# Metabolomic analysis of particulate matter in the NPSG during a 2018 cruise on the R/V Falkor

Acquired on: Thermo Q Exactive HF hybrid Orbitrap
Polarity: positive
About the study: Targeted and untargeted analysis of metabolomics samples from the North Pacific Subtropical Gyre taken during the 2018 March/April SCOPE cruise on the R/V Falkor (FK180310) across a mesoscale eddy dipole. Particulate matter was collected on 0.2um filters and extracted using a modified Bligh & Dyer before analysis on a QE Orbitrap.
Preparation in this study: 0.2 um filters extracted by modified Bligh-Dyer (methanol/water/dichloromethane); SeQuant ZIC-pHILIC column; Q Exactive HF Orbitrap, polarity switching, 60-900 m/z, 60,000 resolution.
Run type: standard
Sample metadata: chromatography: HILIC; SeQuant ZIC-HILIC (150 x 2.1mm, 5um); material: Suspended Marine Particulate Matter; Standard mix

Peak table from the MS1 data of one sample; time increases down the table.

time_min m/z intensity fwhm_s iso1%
3.14 500.713 6.4e4 8 -
3.14 295.190 4.3e4 7 -
3.16 456.884 1.8e5 24 -
3.16 255.123 1.1e5 249 -
3.16 531.802 1.1e5 18 -
3.16 137.065 7.8e4 23 -
3.16 176.092 7.6e4 20 -
3.16 84.045 7.3e4 122 -
3.16 71.050 6.6e4 78 -
3.16 136.076 5.9e4 5 -
3.16 165.063 5.7e4 25 -
3.16 414.781 5.0e4 8 -
3.16 158.027 4.9e4 4 -
3.16 152.948 4.9e4 5 -
3.17 145.979 1.7e5 25 -
3.17 164.007 5.6e4 15 -
3.19 158.045 7.6e4 29 -
3.19 214.144 5.7e4 45 -
3.21 390.248 6.3e4 60 -
3.21 329.158 5.9e4 70 -
3.21 83.050 5.2e4 26 -
3.21 137.027 5.0e4 11 -
3.22 179.107 2.1e5 445 -
3.22 378.212 1.7e5 415 -
3.22 348.202 1.6e5 259 -
3.22 123.965 1.6e5 25 -
3.22 280.263 1.4e5 432 -
3.22 147.084 8.6e4 31 -
3.22 163.112 7.8e4 383 -
3.22 289.164 6.8e4 8 -
3.22 225.149 6.7e4 20 -
3.22 132.965 6.4e4 12 -
3.22 373.962 6.4e4 28 -
3.22 149.133 5.1e4 44 -
3.24 190.071 2.5e5 51 -
3.24 147.977 8.4e4 31 -
3.24 341.872 7.6e4 15 -
3.24 549.813 5.3e4 6 -
3.24 175.112 5.0e4 10 -
3.24 173.117 4.6e4 13 -
3.25 165.008 1.6e5 27 -
3.25 162.009 1.1e5 23 -
3.25 422.238 7.0e4 374 -
3.25 273.095 6.2e4 37 -
3.25 228.131 5.0e4 13 -
3.25 348.238 5.0e4 8 -
3.27 130.967 1.2e5 24 -
3.27 195.102 1.1e5 371 -
3.27 356.938 7.9e4 33 -
3.27 272.149 6.5e4 5 -
3.27 390.212 6.3e4 5 -
3.27 502.920 6.1e4 24 -
3.27 326.925 5.2e4 23 -
3.28 188.092 1.5e5 36 -
3.28 187.004 8.0e4 44 -
3.28 158.081 7.8e4 27 -
3.28 316.175 7.0e4 247 -
3.28 315.301 5.5e4 26 -
3.30 250.104 8.4e4 29 -
3.30 210.112 5.5e4 38 -
3.30 160.097 5.5e4 7 -
3.30 183.113 5.5e4 14 -
3.30 259.118 4.9e4 6 -
3.31 178.072 7.1e4 17 -
3.31 207.102 5.5e4 14 -
3.33 142.086 7.5e4 37 -
3.33 318.155 6.0e4 12 -
3.33 275.091 5.5e4 45 -
3.34 331.175 4.8e4 16 -
3.36 166.083 4.8e4 6 -
3.40 101.026 5.0e4 6 -
3.42 223.060 8.8e4 33 -
3.42 148.087 5.6e4 25 -
3.42 96.081 5.1e4 53 -
3.42 234.077 4.5e4 8 -
3.43 223.133 1.0e5 280 -
3.43 325.202 4.3e4 17 -
3.45 94.546 2.7e5 43 -
3.45 223.977 2.7e5 544 -
3.45 73.077 2.1e5 4 -
3.45 392.228 2.0e5 267 -
3.45 197.117 1.8e5 389 -
3.45 102.067 1.7e5 5 -
3.45 85.077 1.4e5 4 -
3.45 128.082 1.4e5 4 -
3.45 103.087 1.4e5 4 -
3.45 116.118 1.2e5 78 -
3.45 116.071 1.2e5 51 -
3.45 396.037 1.1e5 108 -
3.45 336.326 1.0e5 113 -
3.45 138.066 9.8e4 21 -
3.45 258.134 9.0e4 281 -
3.45 129.066 8.5e4 9 -
3.45 88.051 8.0e4 45 -
3.45 287.149 7.5e4 43 -
3.45 360.202 6.7e4 51 -
3.45 231.123 6.5e4 207 -
3.45 207.138 6.1e4 21 -
3.45 193.108 5.8e4 11 -
3.45 285.133 5.5e4 61 -
